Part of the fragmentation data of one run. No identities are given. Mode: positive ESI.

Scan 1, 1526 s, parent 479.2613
peak_mz = np.array([461.069, 367.116, 319.255, 318.038, 317.102, 204.911])
rel = np.array([62, 1000, 89, 263, 210, 41])

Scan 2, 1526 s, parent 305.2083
peak_mz = np.array([287.247, 285.957, 268.969, 265.237, 260.316, 259.130, 255.150, 249.118, 247.173, 245.181, 227.001, 211.116, 175.104, 150.989])
rel = np.array([1000, 320, 452, 273, 179, 352, 137, 230, 199, 313, 124, 227, 218, 210])

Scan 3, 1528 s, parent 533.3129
peak_mz = np.array([518.048, 515.464, 490.428, 469.250, 465.269, 450.194, 435.265, 416.258, 408.180, 384.155, 383.445, 348.284, 322.998, 261.279])
rel = np.array([125, 443, 170, 149, 156, 178, 1000, 189, 129, 166, 185, 150, 134, 150])

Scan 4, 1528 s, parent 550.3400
peak_mz = np.array([532.773, 532.246, 507.299, 504.156, 491.398, 470.120, 435.390, 425.092])
rel = np.array([103, 60, 43, 42, 109, 1000, 315, 120])

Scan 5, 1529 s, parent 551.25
peak_mz = np.array([533.214, 491.042, 471.044, 470.198, 465.102, 452.384, 436.200, 341.081, 325.202, 287.051])
rel = np.array([583, 43, 311, 146, 45, 69, 122, 308, 1000, 49])

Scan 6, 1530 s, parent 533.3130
peak_mz = np.array([517.346, 516.477, 503.952, 486.177, 476.693, 460.352, 455.995, 453.295, 436.312, 369.246, 329.210, 313.207, 303.242, 212.099])
rel = np.array([399, 361, 159, 292, 139, 146, 97, 153, 1000, 248, 137, 106, 107, 105])

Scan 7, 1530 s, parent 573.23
peak_mz = np.array([555.358, 554.253, 537.323, 531.704, 473.202, 345.023, 319.842, 318.943, 316.925, 289.097, 272.971, 270.973, 228.776, 199.189])
rel = np.array([127, 104, 76, 55, 75, 669, 120, 1000, 193, 492, 71, 374, 70, 55])

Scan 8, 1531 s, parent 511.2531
peak_mz = np.array([493.419, 333.123, 327.153, 285.237, 211.156, 201.095])
rel = np.array([85, 1000, 41, 215, 157, 79])

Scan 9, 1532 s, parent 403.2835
peak_mz = np.array([385.224, 367.272, 329.260, 311.188, 293.229, 283.211, 269.241, 241.111, 227.054, 213.231, 211.035, 201.141, 199.191, 171.085])
rel = np.array([493, 46, 171, 1000, 794, 158, 302, 112, 132, 75, 63, 55, 89, 43])

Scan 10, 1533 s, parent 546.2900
peak_mz = np.array([529.034, 528.351, 527.506, 511.144, 509.675, 503.256, 489.284, 473.023, 470.515, 447.143, 429.052, 389.425, 303.278, 291.181])
rel = np.array([1000, 640, 215, 789, 170, 88, 100, 96, 70, 83, 66, 71, 488, 86])

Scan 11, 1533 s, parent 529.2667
peak_mz = np.array([521.089, 515.982, 511.913, 511.288, 493.650, 485.111, 450.091, 373.152, 363.354, 350.001, 327.341, 304.127, 303.040, 286.349])
rel = np.array([186, 928, 473, 234, 298, 279, 200, 161, 322, 151, 283, 1000, 498, 193])

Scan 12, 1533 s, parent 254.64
peak_mz = np.array([238.032, 237.142, 236.097, 233.798, 222.280, 213.862, 213.072, 187.141, 177.053, 173.964, 161.904, 135.028, 95.001, 87.916])
rel = np.array([85, 381, 121, 78, 87, 152, 157, 94, 136, 99, 152, 103, 103, 1000])

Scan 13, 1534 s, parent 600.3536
peak_mz = np.array([582.692, 582.078, 581.356, 563.580, 554.974, 518.436, 513.160, 475.251, 457.555, 436.084, 411.379, 221.221])
rel = np.array([50, 106, 104, 52, 1000, 63, 41, 909, 74, 50, 42, 57])

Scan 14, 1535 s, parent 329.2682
peak_mz = np.array([311.183, 255.149, 237.134, 219.213, 135.129])
rel = np.array([1000, 588, 859, 313, 44])

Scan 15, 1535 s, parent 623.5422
peak_mz = np.array([605.254, 577.916, 567.093, 565.071, 563.500, 549.488, 542.951, 498.151, 369.303, 352.920, 351.300, 297.238, 237.276, 219.263])
rel = np.array([41, 184, 157, 55, 52, 1000, 56, 81, 417, 66, 61, 78, 88, 56])

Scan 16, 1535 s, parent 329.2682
peak_mz = np.array([312.191, 256.086, 255.143, 238.149, 237.120, 220.221, 219.066])
rel = np.array([1000, 529, 171, 787, 213, 292, 69])

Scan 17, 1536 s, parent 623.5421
peak_mz = np.array([607.296, 606.190, 591.612, 578.637, 568.180, 566.986, 565.394, 564.347, 550.397, 549.515, 547.151, 370.353, 369.351, 311.327])
rel = np.array([206, 281, 142, 158, 648, 265, 145, 175, 1000, 673, 130, 162, 322, 153])

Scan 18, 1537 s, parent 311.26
peak_mz = np.array([294.217, 293.200, 255.197, 237.182, 219.071, 199.190, 171.133, 163.159, 148.973, 137.104, 134.973, 123.151, 120.948, 97.020])
rel = np.array([49, 168, 180, 1000, 370, 45, 40, 97, 180, 71, 306, 80, 135, 84])

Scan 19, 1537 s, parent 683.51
peak_mz = np.array([665.843, 665.082, 648.517, 629.868, 627.358, 567.780, 558.476, 505.046, 447.541, 431.208, 393.168, 383.250, 365.146, 345.251])
rel = np.array([803, 1000, 496, 159, 322, 163, 266, 192, 300, 272, 167, 419, 176, 182])

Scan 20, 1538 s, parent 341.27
peak_mz = np.array([323.159, 322.389, 314.146, 309.293, 299.303, 298.268, 291.224, 285.307, 281.232, 280.277, 245.089, 211.044, 210.221, 175.061])
rel = np.array([1000, 89, 94, 364, 649, 692, 100, 235, 292, 413, 122, 341, 521, 196])

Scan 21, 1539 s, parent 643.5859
peak_mz = np.array([625.356, 608.033, 607.074, 605.261, 597.339, 587.336, 573.088, 567.675, 541.433, 491.894, 475.497, 391.311, 328.267, 275.001])
rel = np.array([1000, 332, 838, 226, 494, 274, 422, 237, 320, 309, 195, 290, 214, 208])

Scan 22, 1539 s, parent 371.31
peak_mz = np.array([353.922, 353.153, 329.986, 329.094, 328.223, 272.836, 259.023, 253.147, 240.975, 227.999, 227.195, 146.980, 128.974, 110.949])
rel = np.array([67, 244, 70, 752, 74, 69, 1000, 175, 304, 74, 69, 643, 669, 178])

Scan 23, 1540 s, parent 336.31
peak_mz = np.array([319.120, 318.148, 295.250, 294.319, 254.200])
rel = np.array([1000, 110, 43, 68, 81])

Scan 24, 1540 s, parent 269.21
peak_mz = np.array([251.030, 237.148, 233.113, 227.081, 219.204, 199.187, 195.129, 171.092, 155.083, 149.129, 106.928, 95.108])
rel = np.array([1000, 562, 79, 79, 167, 75, 164, 73, 455, 52, 323, 48])

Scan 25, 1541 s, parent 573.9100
peak_mz = np.array([573.902, 556.648, 555.746, 555.178, 395.268, 369.047, 345.019, 318.906, 317.995, 317.004, 289.006, 273.128, 271.005, 229.030])
rel = np.array([60, 66, 111, 159, 70, 57, 172, 1000, 78, 255, 147, 59, 105, 92])

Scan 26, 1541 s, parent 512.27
peak_mz = np.array([494.449, 476.455, 466.001, 452.245, 430.139, 429.235, 348.366, 334.150, 333.129, 261.864, 215.174, 211.930, 201.950, 175.899])
rel = np.array([1000, 155, 143, 110, 227, 107, 213, 364, 129, 160, 145, 166, 101, 106])

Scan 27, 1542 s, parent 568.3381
peak_mz = np.array([550.401, 522.179, 402.119, 184.045])
rel = np.array([1000, 67, 49, 113])

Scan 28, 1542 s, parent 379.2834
peak_mz = np.array([362.077, 361.207, 305.171, 295.242, 287.183, 269.134, 245.058, 204.997, 203.122, 199.253, 191.100, 177.196])
rel = np.array([41, 896, 66, 67, 1000, 365, 125, 47, 176, 48, 46, 44])

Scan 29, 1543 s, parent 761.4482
peak_mz = np.array([743.410, 729.485, 722.986, 701.679, 683.958, 680.751, 559.652, 551.365, 535.906, 535.312, 519.084, 517.554, 443.297])
rel = np.array([200, 104, 126, 126, 95, 45, 107, 210, 93, 1000, 42, 163, 43])

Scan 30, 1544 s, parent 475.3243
peak_mz = np.array([458.228, 457.346, 433.229, 432.244, 431.314, 429.104, 419.109, 418.459, 415.315, 414.172, 363.171, 295.340])
rel = np.array([164, 1000, 315, 182, 74, 83, 191, 87, 259, 288, 198, 52])

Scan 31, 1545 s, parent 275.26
peak_mz = np.array([260.122, 257.176, 247.170, 239.162, 217.017, 215.129, 197.163, 168.940, 167.908, 161.094, 148.906, 106.882, 88.998])
rel = np.array([54, 302, 42, 50, 55, 100, 87, 119, 112, 56, 63, 1000, 203])

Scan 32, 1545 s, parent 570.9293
peak_mz = np.array([553.117, 532.470, 499.482, 491.315, 444.221, 371.245, 316.898])
rel = np.array([182, 45, 48, 43, 42, 105, 1000])

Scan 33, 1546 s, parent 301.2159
peak_mz = np.array([291.894, 284.247, 283.148, 282.324, 273.207, 265.207, 255.725, 255.144, 223.225, 211.100, 202.180, 187.208, 173.067, 166.018])
rel = np.array([86, 77, 356, 55, 45, 118, 50, 1000, 91, 44, 41, 59, 735, 100])

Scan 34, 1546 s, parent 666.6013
peak_mz = np.array([649.822, 649.192, 607.335, 606.451, 605.449, 587.244, 560.610, 547.449, 546.458, 524.458, 431.351, 380.244, 379.255, 370.036])
rel = np.array([112, 175, 1000, 298, 130, 94, 135, 189, 167, 70, 65, 128, 95, 112])

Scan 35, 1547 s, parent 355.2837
peak_mz = np.array([337.148, 331.953, 331.083, 319.238, 314.138, 313.257, 295.088, 287.136, 281.236, 265.118, 263.148, 245.202, 175.188, 149.022])
rel = np.array([1000, 107, 139, 61, 243, 393, 45, 40, 81, 59, 871, 471, 52, 44])

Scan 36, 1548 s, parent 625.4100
peak_mz = np.array([616.808, 616.085, 607.581, 589.320, 580.187, 578.221, 566.501, 565.159, 556.833, 542.738, 489.022, 373.198, 357.263, 291.228])
rel = np.array([93, 68, 84, 171, 125, 64, 74, 192, 107, 111, 107, 228, 1000, 249])

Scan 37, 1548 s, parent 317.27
peak_mz = np.array([299.250, 281.131, 271.066, 257.117, 229.197])
rel = np.array([1000, 197, 46, 60, 46])

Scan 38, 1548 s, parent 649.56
peak_mz = np.array([631.565, 620.482, 607.240, 605.343, 593.303, 592.743, 590.956, 589.388, 576.286, 575.507, 547.356, 368.941, 367.328, 245.257])
rel = np.array([377, 753, 383, 303, 466, 405, 461, 778, 459, 1000, 332, 626, 353, 354])

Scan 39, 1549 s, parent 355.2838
peak_mz = np.array([341.190, 338.224, 337.282, 332.992, 331.789, 328.207, 315.253, 314.276, 300.952, 282.094, 266.110, 264.256, 263.232, 246.182])
rel = np.array([73, 1000, 101, 47, 54, 60, 193, 301, 73, 62, 44, 598, 291, 327])

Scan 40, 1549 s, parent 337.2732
peak_mz = np.array([320.398, 319.189, 263.296, 245.242, 203.177, 189.006, 175.061, 165.100, 163.042, 161.094, 149.142, 135.042, 121.034, 109.063])
rel = np.array([554, 970, 935, 1000, 152, 228, 168, 189, 275, 168, 235, 178, 349, 406])

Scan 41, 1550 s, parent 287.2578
peak_mz = np.array([272.262, 268.866, 255.202, 245.930, 245.150, 243.975, 241.035, 226.980, 212.983, 211.193, 185.051, 175.071, 123.090, 116.910])
rel = np.array([251, 613, 328, 304, 440, 423, 1000, 303, 547, 302, 385, 221, 224, 338])

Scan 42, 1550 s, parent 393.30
peak_mz = np.array([384.053, 375.748, 375.160, 365.293, 357.103, 298.965, 281.123, 276.833, 270.171, 264.821, 261.083, 227.129, 149.949, 149.139])
rel = np.array([130, 197, 753, 139, 136, 114, 1000, 147, 212, 112, 147, 127, 140, 325])

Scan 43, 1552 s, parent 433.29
peak_mz = np.array([417.255, 416.296, 415.303, 414.155, 397.214, 392.269, 391.257, 389.237, 377.224, 376.142, 375.329, 334.337, 294.036, 293.145])
rel = np.array([90, 126, 1000, 247, 119, 179, 110, 143, 251, 227, 129, 90, 118, 669])

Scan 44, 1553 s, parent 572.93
peak_mz = np.array([563.953, 555.075, 554.317, 473.105, 436.944, 360.146, 318.908, 317.914, 316.888, 271.043])
rel = np.array([55, 80, 82, 44, 48, 49, 1000, 128, 396, 80])

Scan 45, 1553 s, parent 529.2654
peak_mz = np.array([512.267, 511.369, 510.504, 502.229, 494.208, 493.403, 483.035, 471.125, 446.826, 328.021, 313.285, 303.338, 302.682, 285.240])
rel = np.array([263, 1000, 440, 225, 167, 232, 179, 168, 302, 216, 167, 320, 388, 339])

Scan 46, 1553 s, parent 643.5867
peak_mz = np.array([627.879, 627.278, 626.016, 607.320, 601.663, 576.887, 566.699, 563.225, 539.848, 528.039, 523.361, 323.281, 317.058, 314.034])
rel = np.array([501, 1000, 314, 442, 372, 328, 298, 412, 302, 327, 563, 562, 375, 369])

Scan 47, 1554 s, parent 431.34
peak_mz = np.array([414.103, 413.205, 389.387, 315.200, 268.996])
rel = np.array([58, 1000, 68, 64, 64])

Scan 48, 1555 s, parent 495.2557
peak_mz = np.array([477.368, 453.286, 383.121, 335.220, 334.091, 333.164, 317.065])
rel = np.array([81, 47, 1000, 123, 219, 102, 51])

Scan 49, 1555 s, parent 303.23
peak_mz = np.array([285.267, 267.165, 261.222, 257.117, 247.044, 243.210, 221.257, 219.201, 207.002, 201.156, 189.113, 175.118, 160.981, 135.149])
rel = np.array([1000, 523, 101, 277, 219, 166, 147, 107, 199, 214, 163, 179, 270, 133])

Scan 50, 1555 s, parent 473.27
peak_mz = np.array([431.341, 413.283, 295.171, 277.094, 134.931])
rel = np.array([168, 173, 1000, 49, 142])

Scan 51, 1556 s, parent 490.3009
peak_mz = np.array([480.675, 473.193, 471.507, 471.003, 469.386, 463.311, 447.335, 431.838, 413.035, 409.462, 408.400, 390.979, 253.201, 212.153])
rel = np.array([232, 1000, 171, 109, 203, 148, 88, 218, 116, 104, 120, 132, 133, 412])

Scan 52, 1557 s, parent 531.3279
peak_mz = np.array([514.135, 513.208, 512.563, 488.924, 457.393, 452.448, 411.199, 399.459, 357.242, 349.432, 253.931, 214.117, 211.239, 207.154])
rel = np.array([208, 1000, 445, 168, 159, 207, 185, 297, 307, 347, 156, 154, 221, 201])

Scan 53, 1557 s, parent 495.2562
peak_mz = np.array([478.474, 384.067, 383.072, 336.279, 335.121, 334.151, 333.163, 318.170, 317.257, 206.025, 204.965, 158.026])
rel = np.array([46, 1000, 973, 103, 403, 450, 127, 105, 95, 40, 70, 75])

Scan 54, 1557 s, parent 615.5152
peak_mz = np.array([598.308, 597.407, 559.366, 548.734, 478.903, 387.265, 362.145, 361.277, 360.688, 349.411, 285.309, 267.159, 248.281, 199.050])
rel = np.array([54, 1000, 48, 47, 46, 50, 42, 47, 92, 64, 195, 291, 87, 42])

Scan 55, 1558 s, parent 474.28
peak_mz = np.array([457.410, 456.379, 431.271, 413.316, 296.109, 295.173, 277.129, 134.975])
rel = np.array([73, 67, 112, 66, 243, 1000, 43, 192])

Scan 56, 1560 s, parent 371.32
peak_mz = np.array([354.151, 353.256, 330.046, 329.108, 328.181, 327.013, 326.283, 259.025, 253.023, 240.882, 227.197, 146.977, 128.932, 110.949])
rel = np.array([120, 175, 71, 552, 88, 55, 61, 1000, 118, 423, 69, 608, 673, 137])

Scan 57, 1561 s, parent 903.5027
peak_mz = np.array([866.699, 831.580, 820.446, 815.475, 767.425, 749.389, 652.476, 595.116, 583.826, 577.229, 535.418, 511.350, 427.115, 415.161])
rel = np.array([94, 70, 88, 61, 57, 118, 63, 86, 106, 201, 144, 1000, 68, 60])

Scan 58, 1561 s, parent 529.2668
peak_mz = np.array([513.351, 512.755, 512.146, 511.395, 506.926, 485.346, 471.364, 470.483, 452.822, 405.298, 359.278, 304.137, 303.256, 212.070])
rel = np.array([1000, 288, 701, 849, 250, 586, 227, 322, 292, 234, 285, 399, 236, 228])

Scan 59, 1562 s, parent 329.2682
peak_mz = np.array([311.280, 288.347, 285.988, 273.041, 255.046, 237.141, 229.098, 219.120, 157.133, 134.969])
rel = np.array([1000, 43, 51, 128, 792, 646, 60, 213, 64, 133])

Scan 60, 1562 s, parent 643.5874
peak_mz = np.array([626.459, 625.945, 625.235, 615.377, 610.998, 608.294, 607.221, 605.015, 599.049, 518.094, 497.056, 492.493, 412.231, 399.470])
rel = np.array([249, 120, 705, 144, 150, 286, 1000, 370, 106, 198, 143, 112, 127, 124])

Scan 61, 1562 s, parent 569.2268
peak_mz = np.array([552.282, 551.284, 550.388, 541.508, 534.104, 463.311, 456.026, 445.189, 433.083, 424.932, 382.670, 353.278, 209.226, 183.930])
rel = np.array([180, 838, 1000, 103, 104, 95, 76, 86, 103, 102, 74, 83, 81, 239])

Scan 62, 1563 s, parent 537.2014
peak_mz = np.array([519.682, 518.473, 491.258, 490.552, 476.258, 463.701, 438.532, 417.485, 401.927, 388.062, 353.401, 351.995, 269.314, 183.222])
rel = np.array([1000, 289, 141, 305, 142, 129, 175, 303, 131, 349, 165, 132, 147, 226])

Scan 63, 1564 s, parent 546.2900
peak_mz = np.array([528.899, 528.103, 511.194, 504.931, 503.521, 469.098, 448.136, 410.969, 320.345, 303.134, 242.063, 217.243])
rel = np.array([1000, 217, 442, 79, 64, 154, 42, 51, 49, 337, 48, 52])

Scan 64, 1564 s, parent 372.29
peak_mz = np.array([355.086, 354.254, 330.180, 327.230, 313.350, 273.243, 271.270, 260.038, 259.030, 257.165, 240.989, 202.996, 146.953, 128.976])
rel = np.array([66, 217, 54, 1000, 118, 57, 166, 187, 248, 65, 58, 131, 259, 113])

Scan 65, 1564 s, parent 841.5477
peak_mz = np.array([826.062, 823.411, 783.502, 781.274, 773.559, 759.473, 709.375, 615.496, 605.075, 597.449, 579.367, 545.477, 394.405, 377.241])
rel = np.array([184, 1000, 561, 438, 192, 323, 138, 137, 141, 178, 192, 204, 170, 136])

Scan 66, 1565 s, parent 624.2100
peak_mz = np.array([606.217, 592.047, 587.639, 579.320, 575.005, 563.417, 556.626, 549.616, 533.680, 445.243, 368.265, 319.137, 292.134, 244.858])
rel = np.array([983, 375, 386, 289, 264, 1000, 231, 365, 323, 438, 318, 180, 233, 286])

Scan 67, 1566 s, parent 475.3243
peak_mz = np.array([475.327, 458.409, 457.320, 456.365, 433.227, 432.209, 431.307, 419.301, 415.336, 414.375, 365.414, 297.021, 296.104, 295.092])
rel = np.array([1000, 16, 143, 55, 34, 55, 11, 10, 30, 38, 11, 30, 26, 39])

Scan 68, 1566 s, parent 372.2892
peak_mz = np.array([355.194, 354.221, 328.304, 327.264, 316.126, 313.248, 273.141, 271.069, 260.205, 259.070, 257.093, 203.113, 147.013, 114.035])
rel = np.array([93, 286, 349, 1000, 59, 164, 98, 279, 132, 159, 93, 160, 203, 187])

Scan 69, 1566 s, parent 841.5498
peak_mz = np.array([825.033, 824.362, 823.801, 784.259, 782.515, 780.337, 720.498, 706.659, 704.503, 604.816, 585.534, 558.336, 494.450, 360.269])
rel = np.array([167, 162, 646, 494, 1000, 969, 182, 588, 211, 322, 153, 281, 244, 463])

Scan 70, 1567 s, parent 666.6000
peak_mz = np.array([625.265, 622.183, 620.364, 607.415, 606.394, 599.331, 547.230, 546.347, 499.180, 487.669, 482.423, 462.751, 446.968, 364.251])
rel = np.array([103, 409, 379, 1000, 695, 209, 286, 297, 149, 111, 118, 103, 191, 183])

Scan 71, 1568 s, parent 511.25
peak_mz = np.array([493.311, 474.968, 442.965, 429.272, 413.398, 395.019, 384.316, 365.143, 332.937, 327.192, 285.309, 233.205, 229.276, 211.161])
rel = np.array([453, 187, 259, 484, 179, 326, 258, 406, 414, 426, 716, 186, 624, 1000])

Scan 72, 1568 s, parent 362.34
peak_mz = np.array([343.960, 320.918, 320.358, 281.228, 280.284, 278.197, 266.315, 265.192, 263.128, 245.124, 242.265, 227.021, 224.141, 196.124])
rel = np.array([594, 729, 304, 175, 1000, 304, 192, 218, 194, 315, 180, 376, 411, 270])

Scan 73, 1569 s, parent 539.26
peak_mz = np.array([522.040, 521.376, 511.025, 510.096, 496.365, 485.381, 479.306, 477.504, 462.169, 431.241, 421.000, 335.147, 254.153, 253.010])
rel = np.array([192, 410, 314, 247, 210, 206, 206, 108, 173, 190, 302, 119, 193, 1000])

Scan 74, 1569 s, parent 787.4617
peak_mz = np.array([769.650, 743.193, 731.292, 729.131, 727.174, 688.898, 682.676, 650.881, 613.411, 577.305, 561.537, 559.052, 531.361, 530.592])
rel = np.array([73, 112, 129, 82, 91, 82, 108, 82, 78, 331, 1000, 234, 137, 97])

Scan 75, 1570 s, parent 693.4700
peak_mz = np.array([675.270, 647.816, 633.363, 625.015, 575.446, 573.426, 556.618, 499.284, 482.662, 473.155, 463.076, 447.090, 349.739, 347.201])
rel = np.array([325, 165, 1000, 233, 65, 79, 199, 107, 124, 82, 118, 72, 105, 57])

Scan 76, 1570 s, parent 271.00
peak_mz = np.array([253.135, 252.147, 225.883, 214.148])
rel = np.array([109, 61, 1000, 76])

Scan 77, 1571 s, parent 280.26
peak_mz = np.array([263.160, 262.226, 245.152, 198.166, 196.139, 184.124, 175.224, 165.135])
rel = np.array([1000, 52, 578, 74, 43, 49, 45, 44])

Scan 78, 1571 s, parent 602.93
peak_mz = np.array([590.630, 585.292, 584.761, 584.234, 556.585, 544.026, 543.402, 531.288, 499.199, 473.443, 440.318, 377.165, 294.863, 285.344])
rel = np.array([311, 1000, 302, 294, 234, 177, 248, 192, 176, 195, 200, 277, 238, 543])

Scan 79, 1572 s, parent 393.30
peak_mz = np.array([375.331, 357.212, 351.869, 347.915, 335.082, 329.174, 289.294, 281.112, 277.192, 275.175, 230.790, 219.013, 203.066, 150.071])
rel = np.array([1000, 511, 284, 164, 145, 174, 160, 781, 156, 301, 161, 170, 142, 172])

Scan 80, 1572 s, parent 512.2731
peak_mz = np.array([494.267, 493.474, 480.164, 470.079, 466.314, 458.115, 455.454, 453.374, 423.462, 383.304, 365.136, 354.996, 234.758, 229.052])
rel = np.array([800, 488, 519, 651, 902, 499, 657, 1000, 687, 529, 750, 449, 626, 661])

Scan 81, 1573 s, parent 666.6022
peak_mz = np.array([649.515, 621.204, 608.436, 607.428, 587.038, 585.309, 547.367, 509.177, 489.682, 465.566, 464.214, 455.201, 426.424, 393.347])
rel = np.array([94, 177, 215, 1000, 127, 218, 80, 84, 65, 115, 76, 63, 86, 103])

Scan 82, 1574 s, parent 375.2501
peak_mz = np.array([357.204, 356.352, 348.409, 346.188, 339.343, 333.952, 315.159, 313.053, 294.152, 292.181, 275.345, 254.227, 249.208, 213.059])
rel = np.array([1000, 128, 172, 209, 232, 253, 201, 181, 260, 260, 121, 146, 415, 470])

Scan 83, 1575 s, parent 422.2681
peak_mz = np.array([328.126, 232.142, 217.026, 206.029, 120.941])
rel = np.array([314, 54, 1000, 97, 377])

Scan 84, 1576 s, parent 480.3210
peak_mz = np.array([462.362, 461.456, 444.075, 433.478, 423.054, 418.979, 397.813, 396.368, 368.295, 367.162, 364.311, 301.113, 285.190, 211.016])
rel = np.array([938, 1000, 230, 212, 267, 600, 274, 277, 646, 568, 222, 199, 204, 232])

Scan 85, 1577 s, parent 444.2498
peak_mz = np.array([430.068, 427.199, 426.195, 425.654, 415.457, 402.966, 401.917, 398.371, 359.662, 331.168, 277.340, 267.253, 261.226, 259.289])
rel = np.array([597, 1000, 996, 622, 225, 281, 592, 327, 195, 312, 264, 390, 214, 410])

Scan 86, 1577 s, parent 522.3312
peak_mz = np.array([505.302, 504.234, 503.458, 491.040, 476.531, 449.241, 423.175, 422.235, 409.453, 395.878, 366.227, 357.303, 237.030, 233.902])
rel = np.array([388, 1000, 735, 344, 507, 544, 583, 240, 444, 204, 194, 334, 294, 391])

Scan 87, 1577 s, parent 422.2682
peak_mz = np.array([329.168, 328.170, 231.983, 218.132, 217.047, 206.007, 121.992, 120.962])
rel = np.array([157, 346, 51, 285, 1000, 134, 53, 432])

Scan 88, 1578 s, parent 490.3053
peak_mz = np.array([473.244, 472.710, 472.170, 449.439, 446.392, 435.969, 431.079, 429.471, 422.401, 410.216, 375.094, 337.167, 213.089, 212.072])
rel = np.array([355, 183, 303, 411, 323, 188, 309, 206, 1000, 187, 225, 528, 291, 457])

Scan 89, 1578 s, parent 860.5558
peak_mz = np.array([842.450, 802.332, 781.297, 768.149, 740.871, 693.411, 671.342, 663.412, 629.416, 611.249, 603.381, 594.255, 570.153, 392.718])
rel = np.array([215, 638, 1000, 319, 415, 492, 449, 431, 235, 326, 664, 412, 288, 195])

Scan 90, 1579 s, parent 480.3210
peak_mz = np.array([463.536, 462.936, 462.198, 445.990, 425.268, 424.303, 422.247, 420.967, 412.739, 398.420, 380.275, 367.981, 367.097, 320.354])
rel = np.array([1000, 138, 257, 150, 306, 149, 287, 182, 403, 135, 419, 296, 166, 172])

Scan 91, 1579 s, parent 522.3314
peak_mz = np.array([514.099, 506.400, 505.170, 494.708, 488.231, 487.325, 478.074, 466.996, 462.845, 375.361, 364.340, 355.244, 342.891, 239.130])
rel = np.array([350, 165, 1000, 202, 244, 161, 160, 198, 301, 230, 178, 143, 149, 141])

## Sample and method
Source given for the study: sea water
Instrument: TSQ Vantage (Thermo Scientific)
Setting: coastal bay, surface water
Method: reverse phase LC, TSQ Vantage SRM, ESI
Material: surface seawater
Study: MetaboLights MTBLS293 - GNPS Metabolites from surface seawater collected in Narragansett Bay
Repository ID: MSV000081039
